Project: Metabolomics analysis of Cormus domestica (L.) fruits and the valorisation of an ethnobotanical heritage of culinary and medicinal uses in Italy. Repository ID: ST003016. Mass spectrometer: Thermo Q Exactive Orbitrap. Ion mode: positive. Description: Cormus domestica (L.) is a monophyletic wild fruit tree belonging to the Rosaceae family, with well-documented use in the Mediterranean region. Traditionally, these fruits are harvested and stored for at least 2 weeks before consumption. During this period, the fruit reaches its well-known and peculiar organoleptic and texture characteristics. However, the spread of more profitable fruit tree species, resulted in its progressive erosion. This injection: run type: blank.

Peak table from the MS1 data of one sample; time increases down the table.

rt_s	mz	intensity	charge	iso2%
694	138.055	3.3e5	-	-
694	152.008	3.3e5	-	-
694	379.245	3.1e5	-	-
694	575.412	2.8e5	-	-
694	362.339	5.1e5	-	-
694	104.107	3.6e5	-	-
695	521.381	8.5e5	-	-
695	147.050	2.9e5	-	-
695	133.030	2.6e5	-	-
695	129.066	4.1e5	-	-
695	337.271	3.1e5	-	-
695	158.087	3.0e5	-	-
695	100.075	3.0e5	-	-
695	501.375	3.0e5	-	-
695	133.039	2.6e5	-	-
695	162.991	1.1e6	-	-
695	388.354	4.4e5	-	-
695	131.001	3.4e5	-	-
696	172.094	3.4e5	-	-
696	196.014	2.9e5	-	-
696	159.013	2.6e5	-	-
696	368.388	1.8e6	1	-
696	311.182	3.8e5	-	-
696	255.149	3.7e5	-	-
696	476.906	3.2e5	-	-
697	390.370	1.2e6	-	-
697	140.996	3.4e5	-	-
697	194.980	3.2e5	-	-
697	187.133	3.1e5	-	-
697	269.172	2.9e5	-	-
697	159.015	3.4e5	-	-
697	193.131	3.1e5	-	-
697	210.936	2.6e5	-	-
697	437.359	6.5e5	-	-
697	257.266	4.0e5	-	-
697	440.868	3.4e5	-	-
697	204.141	3.3e5	-	-
697	123.091	3.3e5	-	-
697	187.094	3.2e5	-	-
697	155.107	3.1e5	-	-
698	162.991	9.9e5	-	-
698	74.068	3.9e5	-	-
698	838.837	3.4e5	-	-
698	120.959	3.4e5	-	-
698	104.070	3.0e5	-	-
698	153.070	2.8e5	-	-
698	201.148	2.7e5	-	-
698	116.990	5.4e5	-	-
698	116.948	3.0e5	-	-
698	84.081	4.5e5	-	-
699	732.831	3.3e5	-	-
699	110.060	3.0e5	-	-
699	394.404	6.4e5	-	-
699	416.386	5.9e5	-	-
699	116.990	5.9e5	-	-
699	117.147	3.3e5	-	-
699	165.988	3.0e5	-	-
699	199.169	3.0e5	-	-
699	147.050	2.8e5	-	-
700	321.239	2.8e5	-	-
700	100.958	2.7e5	-	-
700	214.917	3.2e5	-	-
700	172.094	3.1e5	-	-
700	142.084	3.0e5	-	-
700	551.631	2.7e5	-	-
700	111.080	2.6e5	-	-
700	149.023	1.6e6	-	-
700	878.728	4.6e5	-	-
700	113.107	3.3e5	-	-
700	379.245	3.1e5	-	-
700	257.136	2.6e5	-	-
701	158.096	3.8e5	-	-
701	149.004	2.9e5	-	-
701	333.048	2.9e5	-	-
701	437.344	2.7e5	-	-
701	149.006	8.9e5	-	-
701	101.003	3.2e5	-	-
701	478.388	2.9e5	-	-
701	153.070	3.3e5	-	-
701	299.146	3.0e5	-	-
701	274.906	2.8e5	-	-
701	501.375	2.6e5	-	-
702	149.023	1.6e6	-	-
702	133.030	3.4e5	-	-
702	162.958	3.1e5	-	-
702	162.950	2.9e5	-	-
702	195.087	2.7e5	-	-
702	162.991	1.1e6	-	-
702	409.328	7.3e5	-	-
702	253.104	4.6e5	-	-
702	315.177	2.8e5	-	-
702	237.074	2.8e5	-	-
702	469.328	1.9e6	-	-
702	877.724	7.5e5	-	-
702	228.955	3.3e5	-	-
703	210.936	2.8e5	-	-
703	136.969	2.7e5	-	-
703	240.902	3.1e5	-	-
703	615.139	1.3e6	1	38
703	638.215	9.1e5	1	-
703	239.089	4.4e5	-	-
704	187.057	4.1e5	-	-
704	196.014	3.5e5	-	-
704	287.132	3.0e5	-	-
704	162.991	1.1e6	-	-
704	84.081	4.6e5	-	-
704	349.234	3.6e5	-	-
704	161.986	3.0e5	-	-
704	123.091	2.9e5	-	-
704	133.972	2.9e5	-	-
704	125.107	2.9e5	-	-
704	138.066	2.6e5	-	-
705	517.370	2.8e5	-	-
705	606.472	4.3e5	-	-
705	420.885	3.8e5	-	-
705	289.177	3.4e5	-	-
705	367.245	3.3e5	-	-
705	128.068	3.3e5	-	-
705	74.097	3.1e5	-	-
705	135.992	3.1e5	-	-
705	146.081	2.9e5	-	-
706	302.245	6.0e5	-	-
706	178.975	3.2e5	-	-
706	631.574	1.4e6	1	-
706	659.521	7.5e5	-	-
706	691.547	6.1e5	-	-
706	553.458	5.7e5	-	-
706	449.395	5.3e5	-	-
706	129.959	3.9e5	-	-
707	149.007	9.2e5	-	-
707	599.428	5.3e5	-	-
707	211.130	3.9e5	-	-
707	381.261	3.9e5	-	-
707	132.102	3.3e5	-	-
707	249.109	3.2e5	-	-
707	362.241	2.8e5	-	-
707	194.980	3.4e5	-	-
707	168.919	2.9e5	-	-
708	149.023	1.5e6	-	-
708	265.179	3.7e5	-	-
708	274.906	2.8e5	-	-
708	138.055	4.0e5	-	-
708	228.232	3.6e5	-	-
708	689.532	3.6e5	-	-
708	155.107	3.5e5	-	-
708	838.837	3.4e5	-	-
708	257.266	2.6e5	-	-
708	241.068	3.2e5	-	-
708	147.050	3.3e5	-	-
708	631.490	3.1e5	-	-
709	162.991	1.1e6	-	-
709	832.820	3.5e5	-	-
709	372.881	3.5e5	-	-
709	413.301	3.3e5	-	-
709	333.048	3.0e5	-	-
709	240.902	2.9e5	-	-
709	214.917	3.7e5	-	-
709	158.087	3.3e5	-	-
709	136.969	3.0e5	-	-
709	149.972	3.7e5	-	-
709	225.145	3.5e5	-	-
709	262.992	3.1e5	-	-
709	304.933	3.1e5	-	-
710	201.073	4.7e5	-	-
710	131.001	3.9e5	-	-
710	123.050	3.5e5	-	-
710	210.905	3.5e5	-	-
710	379.245	3.2e5	-	-
710	162.991	1.1e6	-	-
710	165.088	5.0e5	-	-
710	501.375	3.1e5	-	-
710	851.708	3.0e5	-	-
710	367.245	3.0e5	-	-
710	199.169	2.7e5	-	-
710	657.506	1.4e6	1	-
710	144.138	3.7e5	-	-
710	622.841	3.5e5	-	-
710	230.966	3.5e5	-	-
710	437.345	2.9e5	-	-
711	269.172	2.9e5	-	-
711	104.107	3.4e5	-	-
711	100.958	2.9e5	-	-
711	172.094	3.2e5	-	-
712	162.991	1.0e6	-	-
712	83.010	4.6e5	-	-
712	440.869	3.3e5	-	-
712	523.600	3.2e5	-	-
712	314.931	2.8e5	-	-
712	149.007	9.5e5	-	-
712	317.114	5.2e5	-	-
712	363.929	3.5e5	-	-
712	162.958	3.5e5	-	-
712	125.107	3.4e5	-	-
712	840.712	3.4e5	-	-
712	175.032	3.1e5	-	-
713	295.151	4.0e5	-	-
713	283.151	3.4e5	-	-
713	516.849	3.4e5	-	-
713	100.075	3.3e5	-	-
713	117.147	2.7e5	-	-
713	331.216	4.1e5	-	-
713	311.183	3.6e5	-	-
713	136.969	3.5e5	-	-
713	178.975	3.4e5	-	-
713	141.091	3.2e5	-	-
713	104.070	2.6e5	-	-
713	182.023	3.7e5	-	-
713	133.972	3.5e5	-	-
713	274.906	3.5e5	-	-
713	384.871	3.4e5	-	-
714	161.056	4.2e5	-	-
714	255.149	4.1e5	-	-
714	389.397	3.5e5	-	-
714	334.915	3.4e5	-	-
714	162.950	3.2e5	-	-
714	257.136	3.2e5	-	-
714	413.301	3.1e5	-	-
714	157.002	3.0e5	-	-
714	297.240	3.9e5	-	-
714	113.107	3.7e5	-	-
714	308.868	2.8e5	-	-
714	140.996	3.4e5	-	-
714	241.068	2.8e5	-	-
714	192.979	2.6e5	-	-
715	839.709	5.6e5	-	-
715	658.509	4.1e5	-	-
715	158.096	3.5e5	-	-
715	262.992	3.2e5	-	-
715	259.094	4.5e5	-	-
715	142.084	3.6e5	-	-
715	622.841	3.2e5	-	-
715	575.412	2.8e5	-	-
715	684.202	2.1e6	1	45
715	689.158	1.1e6	1	39
715	713.235	5.2e5	-	-
715	714.231	4.3e5	-	-
715	855.740	3.5e5	-	-
715	289.177	3.4e5	-	-
715	337.271	3.2e5	-	-
715	94.065	2.8e5	-	-
715	210.905	2.7e5	-	-
716	712.233	6.7e5	-	-
716	372.881	3.2e5	-	-
716	158.087	3.1e5	-	-
716	193.995	2.7e5	-	-
716	418.401	7.7e5	-	-
716	396.419	7.0e5	-	-
716	132.102	3.0e5	-	-
716	135.992	2.7e5	-	-
717	123.050	3.2e5	-	-
717	183.100	4.3e5	-	-
717	351.250	4.1e5	-	-
717	98.961	4.0e5	-	-
717	109.101	3.2e5	-	-
717	90.091	3.2e5	-	-
717	228.955	3.5e5	-	-
717	214.917	3.1e5	-	-
718	210.936	3.7e5	-	-
718	194.980	3.3e5	-	-
718	265.141	3.0e5	-	-
718	452.858	3.0e5	-	-
718	307.224	2.9e5	-	-
718	100.076	2.9e5	-	-
718	104.107	2.9e5	-	-
718	903.740	1.6e6	1	24
718	209.078	6.9e5	-	-
718	814.696	5.0e5	-	-
718	227.969	3.5e5	-	-
718	133.972	3.4e5	-	-
718	179.104	2.8e5	-	-
718	453.370	4.7e5	-	-
718	372.319	3.9e5	-	-
718	136.000	3.4e5	-	-
718	141.091	3.1e5	-	-
719	882.759	4.4e5	-	-
719	129.959	4.2e5	-	-
719	269.172	3.7e5	-	-
719	159.013	3.4e5	-	-
719	919.714	3.4e5	-	-
719	147.050	3.3e5	-	-
719	162.991	1.1e6	-	-
719	211.130	3.9e5	-	-
719	304.933	3.5e5	-	-
719	284.295	2.8e5	-	-
719	362.241	2.6e5	-	-
720	216.999	4.1e5	-	-
720	847.531	4.1e5	-	-
720	420.885	3.1e5	-	-
720	329.703	7.2e5	-	-
720	207.002	3.1e5	-	-
720	341.216	1.7e6	2	-
720	959.657	1.2e6	1	-
720	325.203	1.1e6	-	-
720	939.688	9.9e5	-	-
720	773.343	8.4e5	-	-
720	334.209	6.7e5	-	-
720	647.324	4.1e5	-	-
720	631.350	2.0e6	1	-
720	305.138	2.0e6	-	-
720	705.355	1.6e6	1	-
720	225.039	1.5e6	-	-
720	337.164	1.3e6	1	-
720	193.013	1.2e6	-	-
720	663.378	8.3e5	-	-
720	207.028	7.9e5	-	-
720	699.338	7.1e5	-	-
720	647.400	6.9e5	1	-
720	142.344	6.2e5	-	-
720	435.273	6.0e5	-	-
720	578.441	5.8e5	-	-
721	655.317	7.3e5	-	-
721	165.018	6.6e5	-	-
721	634.504	5.5e5	-	-
721	162.950	3.1e5	-	-
721	523.600	2.7e5	-	-
721	413.322	4.2e5	-	-
721	121.982	2.8e5	-	-
721	1043.788	1.7e6	1	36
721	228.232	4.2e5	-	-
721	161.986	3.4e5	-	-
721	204.142	3.4e5	-	-
721	104.070	3.2e5	-	-
721	132.102	3.0e5	-	-
722	475.414	1.2e6	-	-
722	565.384	7.7e5	-	-
722	107.049	5.4e5	-	-
722	680.480	5.0e5	-	-
722	559.366	4.9e5	-	-
722	692.479	4.4e5	-	-
722	133.040	4.1e5	-	-
722	284.295	4.0e5	-	-
722	100.076	3.7e5	-	-
722	136.000	3.2e5	-	-
722	736.542	1.8e6	1	-
722	520.472	1.8e6	1	-
722	149.018	7.4e5	-	-
722	701.409	6.1e5	-	-
722	123.091	3.6e5	-	-
722	383.229	3.5e5	-	-
723	101.060	4.3e5	-	-
723	905.747	4.0e5	-	-
723	104.107	3.1e5	-	-
723	172.133	3.0e5	-	-
723	295.151	2.6e5	-	-
723	211.130	3.4e5	-	-
723	149.972	3.3e5	-	-
723	196.014	3.2e5	-	-
723	210.936	3.1e5	-	-
723	302.859	2.9e5	-	-
724	262.992	3.1e5	-	-
724	349.235	3.0e5	-	-
724	919.713	2.8e5	-	-
724	929.824	4.4e5	-	-
724	147.050	3.5e5	-	-
724	144.138	3.0e5	-	-
724	125.096	3.3e5	-	-
725	149.023	1.7e6	-	-
725	109.101	3.4e5	-	-
725	855.739	3.1e5	-	-
725	162.991	1.2e6	-	-
725	152.008	3.1e5	-	-
725	74.068	2.9e5	-	-
725	283.151	2.8e5	-	-
726	832.820	3.9e5	-	-
726	158.087	3.6e5	-	-
726	121.983	3.3e5	-	-
726	74.097	3.9e5	-	-
726	150.969	3.6e5	-	-
726	128.068	3.6e5	-	-
726	141.091	3.3e5	-	-
726	187.057	4.4e5	-	-
726	144.138	3.5e5	-	-
726	168.919	3.2e5	-	-
726	173.036	3.0e5	-	-
727	659.521	6.8e5	-	-
727	477.427	6.6e5	-	-
727	125.096	4.6e5	-	-
727	127.073	4.1e5	-	-
727	284.295	3.3e5	-	-
727	297.240	3.2e5	-	-
727	243.287	3.1e5	-	-
727	172.133	3.4e5	-	-
727	622.841	3.1e5	-	-
727	149.006	9.7e5	-	-
728	395.303	4.3e5	-	-
728	297.167	4.2e5	-	-
728	265.141	3.1e5	-	-
728	363.929	3.4e5	-	-
728	314.931	3.1e5	-	-
728	488.872	3.0e5	-	-
728	227.088	2.8e5	-	-
728	162.991	1.1e6	-	-
728	838.837	4.1e5	-	-
728	158.096	3.8e5	-	-
728	104.107	3.5e5	-	-
728	237.074	3.1e5	-	-
728	287.132	3.0e5	-	-
728	199.169	2.6e5	-	-
729	813.693	1.4e6	-	-
729	331.216	4.4e5	-	-
